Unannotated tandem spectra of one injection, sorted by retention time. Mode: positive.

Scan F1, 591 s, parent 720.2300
<mass>646.168 688.175 717.477 335.227 689.161 663.181 683.388 660.175 226.949 413.266 717.278 718.282 450.991 716.471</mass>
<h>1.000 0.647 0.613 0.462 0.399 0.387 0.376 0.370 0.364 0.364 0.364 0.358 0.329 0.329</h>

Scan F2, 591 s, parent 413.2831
<mass>411.475 410.472 123.119 359.264 109.100 186.225 397.342 237.254 107.084 167.029 168.087 233.009 290.119 235.238</mass>
<h>1.000 0.877 0.374 0.337 0.313 0.301 0.301 0.282 0.276 0.276 0.276 0.276 0.276 0.264</h>

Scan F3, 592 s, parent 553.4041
<mass>551.323 551.628 551.269 550.466 214.157 236.987 477.187 243.179 328.134 420.239 523.851 551.900 231.193 285.182</mass>
<h>1.000 0.413 0.362 0.326 0.321 0.286 0.275 0.255 0.255 0.250 0.250 0.250 0.240 0.235</h>

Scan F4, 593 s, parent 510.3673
<mass>508.581 508.546 413.266 508.324 507.328 507.825 270.315 378.442 96.096 471.341 507.434 470.378 499.851 508.438</mass>
<h>1.000 0.788 0.138 0.131 0.129 0.118 0.109 0.095 0.094 0.089 0.089 0.083 0.082 0.082</h>

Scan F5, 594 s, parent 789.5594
<mass>399.248 413.269 414.271 400.254 786.057 656.426 411.246 348.238 277.124 785.547 203.986 129.092 208.062 331.264</mass>
<h>1.000 0.867 0.383 0.292 0.123 0.107 0.096 0.093 0.091 0.090 0.088 0.087 0.087 0.082</h>

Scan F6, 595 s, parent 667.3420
<mass>566.289 549.287 575.264 465.226 593.275 503.242 521.293 550.295 422.250 567.294 522.299 649.302 504.248 466.233</mass>
<h>1.000 0.740 0.602 0.464 0.384 0.379 0.347 0.325 0.321 0.312 0.274 0.253 0.252 0.247</h>

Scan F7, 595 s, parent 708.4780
<mass>493.316 519.332 413.268 494.316 520.333 414.269 521.338 705.480 624.295 215.113 163.148 586.393 216.146 309.097</mass>
<h>1.000 0.855 0.640 0.554 0.428 0.173 0.142 0.120 0.091 0.083 0.080 0.080 0.079 0.075</h>

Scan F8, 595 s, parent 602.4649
<mass>418.308 600.467 599.421 599.384 413.262 299.320 163.082 267.134 417.369 598.897 600.428 245.123 382.841 161.128</mass>
<h>1.000 0.737 0.726 0.705 0.653 0.642 0.621 0.621 0.611 0.579 0.568 0.558 0.558 0.537</h>

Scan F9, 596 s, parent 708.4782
<mass>519.330 413.268 493.317 706.485 414.271 319.223 520.350 277.193 521.808 235.144 495.325 637.226 706.276 169.093</mass>
<h>1.000 0.775 0.436 0.304 0.286 0.278 0.278 0.251 0.251 0.242 0.238 0.233 0.229 0.225</h>

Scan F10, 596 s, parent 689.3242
<mass>587.257 588.267 523.218 565.279 573.255 585.247 584.230 687.481 549.287 687.451 687.274 498.193 550.276 571.263</mass>
<h>1.000 0.618 0.378 0.364 0.364 0.356 0.347 0.338 0.333 0.333 0.329 0.311 0.284 0.280</h>

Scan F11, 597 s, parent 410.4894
<mass>394.405 373.375 374.382 123.117 303.005 252.158 272.939 296.123 372.162 392.353 242.284 107.976 232.105 182.164</mass>
<h>1.000 0.358 0.297 0.263 0.237 0.229 0.229 0.229 0.229 0.229 0.224 0.220 0.220 0.211</h>

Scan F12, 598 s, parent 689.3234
<mass>584.234 588.264 587.264 687.280 573.248 687.440 565.281 589.273 685.474 585.241 600.257 615.267 687.399 556.249</mass>
<h>1.000 0.822 0.729 0.479 0.469 0.469 0.422 0.422 0.401 0.344 0.333 0.318 0.312 0.307</h>

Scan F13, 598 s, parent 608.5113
<mass>184.902 605.432 590.523 589.518 91.057 148.117 272.248 561.299 590.474 191.176 220.130 442.427 149.131 254.285</mass>
<h>1.000 0.984 0.969 0.955 0.879 0.879 0.879 0.864 0.864 0.772 0.757 0.757 0.742 0.712</h>

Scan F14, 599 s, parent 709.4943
<mass>707.380 507.133 705.476 493.317 706.465 227.844 705.518 359.224 356.221 191.093 212.117 268.166 452.353 705.946</mass>
<h>1.000 0.951 0.748 0.718 0.699 0.660 0.660 0.602 0.514 0.476 0.476 0.476 0.476 0.476</h>

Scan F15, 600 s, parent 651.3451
<mass>559.269 560.274 587.264 633.310 549.288 503.247 561.284 588.265 578.291 421.240 579.294 634.312 422.244 263.127</mass>
<h>1.000 0.336 0.286 0.269 0.247 0.240 0.166 0.161 0.159 0.151 0.148 0.148 0.126 0.099</h>

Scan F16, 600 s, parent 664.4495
<mass>580.303 449.287 565.280 475.305 479.240 579.294 581.306 607.291 521.295 635.288 566.283 594.470 534.248 450.285</mass>
<h>1.000 0.519 0.474 0.467 0.408 0.309 0.224 0.223 0.202 0.201 0.194 0.142 0.128 0.125</h>

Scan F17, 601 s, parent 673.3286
<mass>599.257 627.258 628.261 600.265 582.315 601.274 671.489 609.250 583.271 668.328 286.325 161.133 655.291 207.100</mass>
<h>1.000 0.591 0.552 0.514 0.426 0.426 0.370 0.365 0.343 0.337 0.310 0.304 0.298 0.287</h>

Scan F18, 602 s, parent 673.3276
<mass>600.267 599.261 628.254 655.289 609.255 601.270 627.260 561.281 584.271 583.252 537.228 581.227 555.250 522.190</mass>
<h>1.000 0.913 0.870 0.870 0.845 0.715 0.570 0.555 0.526 0.478 0.430 0.415 0.391 0.348</h>

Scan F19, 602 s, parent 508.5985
<mass>505.413 413.263 256.262 506.425 405.267 284.292 175.115 204.930 499.778 421.385 317.121 359.079 183.134 284.321</mass>
<h>1.000 0.564 0.314 0.314 0.271 0.261 0.234 0.234 0.234 0.223 0.218 0.213 0.207 0.207</h>

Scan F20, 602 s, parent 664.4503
<mass>580.300 479.242 578.280 565.281 662.513 592.275 503.227 521.300 632.490 660.509 465.230 430.912 579.290 650.491</mass>
<h>1.000 0.512 0.387 0.369 0.338 0.310 0.265 0.261 0.251 0.247 0.244 0.237 0.234 0.223</h>

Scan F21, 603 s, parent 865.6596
<mass>473.393 226.950 474.398 475.402 414.261 147.034 863.556 677.401 283.068 191.187 495.592 622.390 769.478 307.248</mass>
<h>1.000 0.481 0.444 0.315 0.299 0.290 0.265 0.241 0.224 0.212 0.207 0.203 0.203 0.195</h>

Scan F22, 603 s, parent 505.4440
<mass>256.263 465.339 284.296 270.308 268.704 297.147 320.861 252.872 445.283 143.113 503.326 184.889 371.162 412.459</mass>
<h>1.000 0.934 0.922 0.878 0.678 0.611 0.611 0.600 0.578 0.556 0.556 0.533 0.533 0.533</h>

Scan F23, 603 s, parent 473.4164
<mass>471.343 253.129 311.150 455.074 225.092 266.085 223.096 107.082 312.883 426.409 111.110 275.100 389.316 199.056</mass>
<h>1.000 0.392 0.392 0.369 0.346 0.339 0.331 0.308 0.308 0.308 0.300 0.285 0.285 0.277</h>

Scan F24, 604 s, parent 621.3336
<mass>547.269 549.285 431.279 506.265 550.288 618.431 258.156 619.422 602.500 619.471 519.231 313.321 548.259 162.054</mass>
<h>1.000 0.639 0.613 0.561 0.535 0.535 0.497 0.439 0.432 0.432 0.426 0.406 0.406 0.387</h>

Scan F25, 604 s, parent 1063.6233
<mass>673.298 674.301 675.304</mass>
<h>1.000 0.496 0.108</h>

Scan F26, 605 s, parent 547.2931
<mass>504.250 476.220 266.067 461.199 477.229 475.210 413.264 545.397 532.240 474.209 517.262 515.243 544.311 544.541</mass>
<h>1.000 0.733 0.609 0.559 0.534 0.503 0.491 0.478 0.459 0.453 0.441 0.429 0.410 0.398</h>

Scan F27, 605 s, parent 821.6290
<mass>429.238 413.267 428.293 427.282 685.800 299.082 134.039 357.201 789.465 226.951 498.655 475.290 379.174 617.417</mass>
<h>1.000 0.512 0.418 0.412 0.394 0.365 0.359 0.347 0.324 0.318 0.318 0.312 0.306 0.306</h>

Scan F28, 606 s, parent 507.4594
<mass>505.424 505.370 284.292 428.288 505.287 413.268 256.262 145.151 414.273 474.535 504.074 279.198 497.381 501.355</mass>
<h>1.000 0.355 0.253 0.212 0.207 0.190 0.179 0.160 0.160 0.160 0.154 0.152 0.146 0.146</h>

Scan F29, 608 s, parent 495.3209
<mass>360.323 472.024 226.951 292.960 362.928 344.258 456.192 151.148 489.961 158.966 453.365 196.973 414.281 194.112</mass>
<h>1.000 0.540 0.399 0.371 0.371 0.365 0.358 0.351 0.338 0.331 0.324 0.311 0.311 0.291</h>

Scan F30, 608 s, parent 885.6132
<mass>495.301 413.267 496.303 414.270 494.566 497.306</mass>
<h>1.000 0.369 0.285 0.087 0.077 0.055</h>

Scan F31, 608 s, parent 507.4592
<mass>505.331 505.421 505.360 226.951 186.190 144.131 464.261 102.112 256.254 467.323 172.173 340.373 460.008 492.582</mass>
<h>1.000 0.762 0.705 0.629 0.619 0.486 0.467 0.448 0.448 0.448 0.438 0.438 0.429 0.429</h>

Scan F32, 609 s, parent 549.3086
<mass>521.290 435.253 447.217 547.270 522.293 413.266 433.202 448.223 520.246 461.233 523.292 434.247 506.263 414.268</mass>
<h>1.000 0.785 0.782 0.626 0.546 0.403 0.343 0.326 0.300 0.243 0.220 0.196 0.174 0.168</h>

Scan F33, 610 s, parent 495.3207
<mass>226.949 158.961 360.322 492.548 134.071 427.275 408.745 203.105 351.256 443.130 270.066 381.237 242.279 294.245</mass>
<h>1.000 0.585 0.564 0.372 0.346 0.324 0.309 0.282 0.271 0.271 0.255 0.255 0.250 0.250</h>

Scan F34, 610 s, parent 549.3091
<mass>521.289 447.215 435.253 520.245 522.292 434.241 461.235 448.219 489.267 436.254 413.266 462.242 433.238 433.203</mass>
<h>1.000 0.944 0.789 0.427 0.380 0.328 0.316 0.290 0.256 0.253 0.235 0.219 0.214 0.200</h>

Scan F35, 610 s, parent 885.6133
<mass>495.298 496.301 413.265 494.566 495.571 414.268 497.302</mass>
<h>1.000 0.431 0.296 0.146 0.131 0.129 0.087</h>

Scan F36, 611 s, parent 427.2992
<mass>425.358 109.101 425.487 360.321 301.143 424.495 425.267 226.951 394.399 125.061 393.376 75.051 315.156 381.308</mass>
<h>1.000 0.682 0.332 0.287 0.255 0.212 0.195 0.189 0.169 0.166 0.166 0.163 0.158 0.149</h>

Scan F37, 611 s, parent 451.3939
<mass>413.266 414.266 338.342 176.020 449.277 226.955 413.339 130.089 165.167 323.160 231.163 332.140 338.371 375.262</mass>
<h>1.000 0.197 0.172 0.163 0.130 0.121 0.116 0.114 0.107 0.107 0.103 0.103 0.103 0.103</h>

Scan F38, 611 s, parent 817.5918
<mass>427.282 413.266 428.283 414.266 415.270 301.141 426.271 425.359 429.292 425.269 426.366 429.238 410.481</mass>
<h>1.000 0.933 0.319 0.264 0.156 0.111 0.078 0.074 0.065 0.054 0.051 0.047 0.046</h>

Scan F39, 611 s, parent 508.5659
<mass>256.261 428.287 505.349 202.100 506.394 300.370 163.000 414.271 226.248 471.353 413.266 257.270 505.385 506.575</mass>
<h>1.000 0.460 0.424 0.410 0.403 0.388 0.381 0.381 0.367 0.367 0.353 0.345 0.331 0.331</h>

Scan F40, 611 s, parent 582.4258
<mass>579.257 580.263 503.241 535.276 580.435 579.342 504.227 565.471 558.667 536.264 571.410 198.111 240.903 347.277</mass>
<h>1.000 0.904 0.612 0.488 0.392 0.373 0.320 0.296 0.287 0.277 0.277 0.273 0.258 0.258</h>

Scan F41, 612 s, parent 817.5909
<mass>427.281 413.267 414.271 428.282 301.143 425.263 415.278 315.158 814.566 815.516 416.278 752.517 425.355</mass>
<h>1.000 0.869 0.216 0.178 0.119 0.086 0.084 0.058 0.053 0.050 0.048 0.043 0.041</h>

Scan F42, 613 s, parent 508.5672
<mass>508.574 257.265 413.264 428.284 256.263 284.293 505.421 427.283 302.115 505.294 270.315 498.517 448.249 506.784</mass>
<h>1.000 0.175 0.157 0.144 0.135 0.100 0.100 0.095 0.090 0.082 0.079 0.077 0.076 0.076</h>

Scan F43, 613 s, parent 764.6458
<mass>427.280 428.284 429.288 301.141 430.368 360.319 500.394 226.948 209.131 425.278 462.188 362.241 414.296 210.079</mass>
<h>1.000 0.180 0.083 0.075 0.073 0.068 0.062 0.057 0.050 0.049 0.049 0.049 0.047 0.046</h>

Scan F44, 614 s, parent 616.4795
<mass>613.450 582.399 485.260 215.070 517.830 613.353 168.104 474.228 613.902 280.187 281.137 261.100 404.275 582.238</mass>
<h>1.000 0.822 0.574 0.535 0.525 0.525 0.495 0.495 0.495 0.485 0.485 0.475 0.475 0.475</h>

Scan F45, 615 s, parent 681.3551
<mass>580.304 579.293 565.284 480.246 449.288 277.176 581.307 501.234 479.243 548.282 551.265 433.238 491.215 521.286</mass>
<h>1.000 0.525 0.450 0.351 0.346 0.328 0.311 0.296 0.260 0.242 0.237 0.222 0.215 0.205</h>

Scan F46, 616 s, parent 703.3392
<mass>601.276 602.286 226.950 158.965 603.287 579.295 430.914 598.256 555.236 671.284 587.267 573.244 597.246 700.508</mass>
<h>1.000 0.895 0.838 0.560 0.505 0.487 0.466 0.466 0.433 0.404 0.397 0.383 0.383 0.354</h>

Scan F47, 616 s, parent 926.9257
<mass>522.596 523.600 524.607 226.945 520.581 135.121 923.012 924.617 309.087 525.434 320.876 597.286 402.266 205.182</mass>
<h>1.000 0.506 0.115 0.100 0.078 0.064 0.063 0.054 0.050 0.050 0.047 0.047 0.046 0.045</h>

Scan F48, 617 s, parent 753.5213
<mass>709.503 427.281 413.269 709.377 711.385 751.465 549.383 211.072 710.494 258.146 749.375 732.502 385.180 400.121</mass>
<h>1.000 0.815 0.491 0.446 0.432 0.311 0.243 0.239 0.239 0.234 0.234 0.230 0.225 0.225</h>

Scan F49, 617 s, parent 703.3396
<mass>602.281 430.917 601.276 598.253 498.915 226.948 579.299 158.962 603.287 701.494 599.254 657.260 604.300 614.245</mass>
<h>1.000 0.771 0.753 0.580 0.502 0.476 0.439 0.436 0.436 0.369 0.314 0.269 0.244 0.229</h>

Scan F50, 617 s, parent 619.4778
<mass>395.315 439.347 561.283 441.343 616.451 397.328 460.243 556.365 174.053 582.396 617.467 309.198 373.317 441.206</mass>
<h>1.000 0.784 0.769 0.687 0.612 0.575 0.485 0.441 0.433 0.418 0.418 0.381 0.366 0.366</h>

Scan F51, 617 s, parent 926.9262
<mass>522.596 523.599 524.601 427.279 521.580 521.320 520.574 519.389</mass>
<h>1.000 0.386 0.110 0.064 0.063 0.061 0.046 0.040</h>

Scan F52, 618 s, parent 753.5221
<mass>709.500 413.266 427.279 226.953 711.377 553.376 712.396 750.516 710.387 710.502 709.383 366.075 447.145 217.094</mass>
<h>1.000 0.725 0.696 0.585 0.509 0.485 0.433 0.386 0.357 0.345 0.321 0.316 0.304 0.298</h>

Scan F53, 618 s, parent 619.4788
<mass>561.281 617.458 439.339 562.286 245.116 616.452 617.420 474.309 609.427 146.116 313.218 540.441 417.246 553.435</mass>
<h>1.000 0.748 0.652 0.492 0.471 0.454 0.454 0.316 0.283 0.273 0.273 0.273 0.267 0.257</h>

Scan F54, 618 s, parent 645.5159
<mass>238.906 147.126 174.936 243.132 477.343 593.415 309.212 347.221 376.883 643.382 359.117 643.576 291.195 447.313</mass>
<h>1.000 0.587 0.554 0.554 0.554 0.554 0.544 0.544 0.544 0.533 0.511 0.511 0.500 0.500</h>

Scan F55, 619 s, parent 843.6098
<mass>443.254 439.281 427.281 508.546 440.283 444.256 428.282 441.290 442.293 509.540 315.156 440.360 435.324 510.559</mass>
<h>1.000 0.900 0.847 0.766 0.308 0.297 0.293 0.206 0.186 0.146 0.141 0.128 0.118 0.118</h>

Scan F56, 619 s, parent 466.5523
<mass>427.281 428.285</mass>
<h>1.000 0.416</h>

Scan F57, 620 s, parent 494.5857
<mass>427.282 428.281 242.280 226.954 172.858 479.394 428.171 491.394 492.439 357.905 301.137 360.321 292.961 369.105</mass>
<h>1.000 0.245 0.077 0.070 0.066 0.065 0.064 0.062 0.062 0.060 0.059 0.059 0.056 0.054</h>

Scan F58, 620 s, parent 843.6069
<mass>427.282 439.280 443.259 441.297 440.286 509.545 508.547 428.284 315.154 442.295 444.262 437.397 158.966 429.293</mass>
<h>1.000 0.882 0.562 0.514 0.503 0.356 0.347 0.196 0.135 0.135 0.118 0.116 0.115 0.091</h>

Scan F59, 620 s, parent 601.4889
<mass>598.912 427.284 226.954 188.178 181.080 599.377 311.316 287.182 132.046 584.458 122.095 440.768 477.231 291.202</mass>
<h>1.000 0.774 0.556 0.444 0.428 0.428 0.421 0.398 0.368 0.368 0.346 0.346 0.346 0.338</h>

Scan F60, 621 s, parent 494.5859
<mass>427.284 428.286 226.953 362.924 429.287 288.921</mass>
<h>1.000 0.320 0.082 0.055 0.052 0.045</h>

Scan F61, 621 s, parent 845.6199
<mass>427.282 439.283 441.297 443.255 428.286 442.300 440.285 444.257 508.544 509.549 315.153 438.518 843.523 257.137</mass>
<h>1.000 0.534 0.494 0.378 0.274 0.195 0.185 0.131 0.097 0.071 0.064 0.049 0.047 0.046</h>

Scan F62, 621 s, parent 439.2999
<mass>360.325 189.014 315.157 437.345 219.065 279.155 399.255 362.342 437.292 199.090 301.165 273.156 361.329 437.228</mass>
<h>1.000 0.870 0.660 0.580 0.500 0.490 0.480 0.450 0.450 0.440 0.440 0.430 0.430 0.430</h>

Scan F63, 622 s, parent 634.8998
<mass>632.483 226.951 430.913 561.283 498.906 362.927 363.935 563.300 562.287 632.385 158.965 235.131 363.006 277.127</mass>
<h>1.000 0.723 0.499 0.417 0.333 0.303 0.227 0.206 0.193 0.188 0.173 0.173 0.165 0.158</h>

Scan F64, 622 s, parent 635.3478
<mass>561.285 430.916 226.951 563.299 562.288 362.925 633.480 633.426 427.281 632.483 461.235 564.301 158.964 535.267</mass>
<h>1.000 0.375 0.354 0.316 0.291 0.265 0.258 0.248 0.245 0.241 0.188 0.178 0.145 0.145</h>

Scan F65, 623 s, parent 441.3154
<mass>439.280 438.497 439.504 316.162 415.127 367.248 317.164 275.106 437.186 361.323 415.906 124.017 255.191 315.158</mass>
<h>1.000 0.511 0.417 0.193 0.174 0.152 0.149 0.135 0.130 0.122 0.122 0.119 0.113 0.113</h>

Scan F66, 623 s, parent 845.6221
<mass>427.281 441.296 439.280 428.284 442.300 443.255 315.163 440.284 429.285 443.303 508.541 444.260 438.505 316.155</mass>
<h>1.000 0.749 0.512 0.309 0.267 0.238 0.144 0.128 0.065 0.051 0.049 0.045 0.044 0.042</h>

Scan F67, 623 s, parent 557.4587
<mass>554.380 291.127 555.567 217.073 555.909 221.124 247.039 219.101 427.279 555.834 256.259 281.099 172.121 299.096</mass>
<h>1.000 0.693 0.693 0.680 0.667 0.653 0.640 0.627 0.627 0.627 0.600 0.600 0.587 0.560</h>

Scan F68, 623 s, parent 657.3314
<mass>655.450 252.870 592.301 428.281 251.141 253.122 329.130 485.237 397.101 621.369 653.485 405.204 558.211 97.102</mass>
<h>1.000 0.436 0.385 0.372 0.353 0.333 0.333 0.333 0.327 0.327 0.314 0.308 0.308 0.301</h>

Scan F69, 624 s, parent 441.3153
<mass>439.284 438.503 439.503 315.157 316.160 175.011 439.335 438.241</mass>
<h>1.000 0.308 0.191 0.161 0.087 0.067 0.054 0.051</h>

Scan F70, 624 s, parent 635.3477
<mass>561.284 633.488 562.291 226.950 563.301 430.913 362.926 632.479 427.280 607.286 447.217 606.293 533.249 589.268</mass>
<h>1.000 0.771 0.463 0.401 0.389 0.373 0.308 0.222 0.208 0.199 0.192 0.185 0.176 0.176</h>

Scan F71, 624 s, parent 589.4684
<mass>587.432 451.415 586.430 187.115 301.189 587.495 320.861 443.249 554.384 569.515 149.136 252.885 267.249 175.042</mass>
<h>1.000 0.294 0.272 0.251 0.234 0.234 0.226 0.221 0.221 0.221 0.213 0.213 0.213 0.208</h>

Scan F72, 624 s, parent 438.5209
<mass>371.170 432.427 393.794 421.338 316.202 252.882 408.460 266.101 358.157 358.251 114.065 171.006 315.156 316.152</mass>
<h>1.000 0.930 0.894 0.842 0.824 0.807 0.807 0.789 0.772 0.772 0.754 0.754 0.754 0.754</h>

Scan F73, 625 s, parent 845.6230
<mass>427.283 441.299 439.283 428.286 442.302 443.257 440.285 429.289 443.303</mass>
<h>1.000 0.919 0.303 0.253 0.248 0.095 0.072 0.070 0.041</h>

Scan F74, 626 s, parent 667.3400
<mass>593.273 480.254 503.240 594.279 263.128 504.239 550.279 465.224 665.312 624.279 665.462 549.283 608.288 576.269</mass>
<h>1.000 0.984 0.783 0.699 0.668 0.648 0.580 0.539 0.404 0.384 0.373 0.337 0.337 0.332</h>

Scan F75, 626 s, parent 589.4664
<mass>587.424 587.550 557.328 336.942 111.045 229.198 474.704 414.017 491.322 538.417 483.941 314.276 463.298 515.269</mass>
<h>1.000 0.555 0.492 0.445 0.413 0.405 0.381 0.373 0.357 0.357 0.349 0.341 0.341 0.341</h>

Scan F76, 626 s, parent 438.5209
<mass>436.345 271.209 382.214 386.377 257.750 185.827 258.895 257.853 135.080 185.886 352.100 229.982 313.176 362.255</mass>
<h>1.000 0.671 0.671 0.671 0.618 0.579 0.579 0.566 0.539 0.539 0.539 0.487 0.487 0.487</h>

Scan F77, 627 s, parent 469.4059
<mass>427.281 428.285 429.288 466.528 467.815</mass>
<h>1.000 0.226 0.085 0.057 0.041</h>

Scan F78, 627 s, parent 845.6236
<mass>427.282 441.298 442.301 428.285 439.281 429.288 443.305 315.159 440.285</mass>
<h>1.000 0.976 0.284 0.235 0.163 0.054 0.051 0.046 0.042</h>

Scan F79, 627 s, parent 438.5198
<mass>315.157 301.175 300.978 133.132 99.114 347.173 357.148 426.792 310.077 397.169 189.019 412.180 436.370 313.144</mass>
<h>1.000 0.563 0.399 0.373 0.310 0.304 0.304 0.304 0.291 0.285 0.278 0.278 0.278 0.272</h>

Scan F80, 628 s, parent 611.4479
<mass>609.306 608.373 609.463 472.899 609.909 441.295 590.467 577.276 404.929 165.087 272.985 351.242 272.942 458.281</mass>
<h>1.000 0.322 0.280 0.258 0.233 0.201 0.194 0.185 0.178 0.175 0.156 0.156 0.146 0.143</h>

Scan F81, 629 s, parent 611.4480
<mass>609.438 609.523 577.396 609.555 441.376 272.768 441.409 549.398 536.476 541.543 609.263 578.392 77.894 508.382</mass>
<h>1.000 0.678 0.620 0.450 0.415 0.386 0.368 0.345 0.327 0.322 0.322 0.316 0.304 0.298</h>

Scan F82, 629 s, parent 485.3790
<mass>441.386 442.395 443.395 315.221 482.358 208.099 386.292 483.424 371.252 394.072 292.061 440.332 319.204 414.349</mass>
<h>1.000 0.948 0.219 0.103 0.096 0.086 0.079 0.072 0.061 0.060 0.059 0.059 0.055 0.054</h>

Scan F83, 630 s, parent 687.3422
<mass>656.431 538.338 685.579 509.297 541.327 684.560 684.635 557.359 350.244 229.061 657.439 266.188 528.360 198.172</mass>
<h>1.000 0.961 0.953 0.823 0.676 0.585 0.554 0.507 0.454 0.408 0.400 0.384 0.384 0.377</h>

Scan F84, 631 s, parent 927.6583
<mass>441.388 509.418 522.701 508.686 442.394 510.421 523.708 443.394 511.416 428.378 419.403 226.996 439.367 524.713</mass>
<h>1.000 0.863 0.345 0.304 0.290 0.193 0.145 0.125 0.096 0.090 0.085 0.062 0.062 0.062</h>

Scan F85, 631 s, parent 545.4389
<mass>475.511 476.517 520.366 477.507 543.508 419.368 413.356 293.208 227.095 363.015 503.462 525.345 247.171 344.103</mass>
<h>1.000 0.340 0.300 0.271 0.261 0.218 0.208 0.185 0.175 0.172 0.162 0.162 0.155 0.155</h>

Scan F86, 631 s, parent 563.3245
<mass>535.273 535.307 461.229 536.277 507.274 435.254 447.214 433.202 436.251 448.221 517.261 427.281 434.245 534.263</mass>
<h>1.000 0.887 0.478 0.427 0.322 0.320 0.319 0.283 0.264 0.255 0.218 0.179 0.172 0.161</h>

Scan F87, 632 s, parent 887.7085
<mass>441.296 469.365 442.303 475.409 470.370 444.302 439.288 465.440 443.309 885.577 399.083 465.389 718.496 279.165</mass>
<h>1.000 0.337 0.333 0.215 0.155 0.123 0.096 0.076 0.073 0.067 0.066 0.066 0.062 0.060</h>

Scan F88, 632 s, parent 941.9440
<mass>522.594 523.599 524.603 522.652 522.448 226.954</mass>
<h>1.000 0.410 0.102 0.054 0.045 0.043</h>

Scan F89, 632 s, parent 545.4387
<mass>443.302 543.409 128.059 209.146 487.761 342.245 521.287 433.047 293.018 130.164 331.184 475.413 507.220 526.503</mass>
<h>1.000 0.904 0.809 0.795 0.672 0.658 0.658 0.630 0.603 0.589 0.562 0.562 0.562 0.562</h>

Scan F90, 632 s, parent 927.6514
<mass>441.297 442.300 522.591 509.293 508.581 523.599 510.286 509.582 315.155 443.310 859.596 427.294 511.303 925.617</mass>
<h>1.000 0.443 0.189 0.115 0.100 0.100 0.087 0.085 0.061 0.060 0.060 0.055 0.054 0.049</h>

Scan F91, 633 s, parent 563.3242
<mass>535.304 535.271 447.216 435.255 536.300 507.271 461.230 427.277 362.923 536.270 430.920 226.959 549.276 434.244</mass>
<h>1.000 0.847 0.525 0.378 0.366 0.347 0.341 0.321 0.301 0.276 0.270 0.227 0.224 0.219</h>

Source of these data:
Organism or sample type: Cyanobacteria
Instrument: maXis
Preparation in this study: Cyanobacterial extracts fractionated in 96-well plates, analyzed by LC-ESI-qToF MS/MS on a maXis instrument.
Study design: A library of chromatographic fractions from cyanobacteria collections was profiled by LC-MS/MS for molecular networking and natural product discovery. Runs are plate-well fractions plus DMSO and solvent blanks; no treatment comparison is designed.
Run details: method: LC-ESI-qToF MS/MS, maXis
Dataset: Cyanobacteria
MassIVE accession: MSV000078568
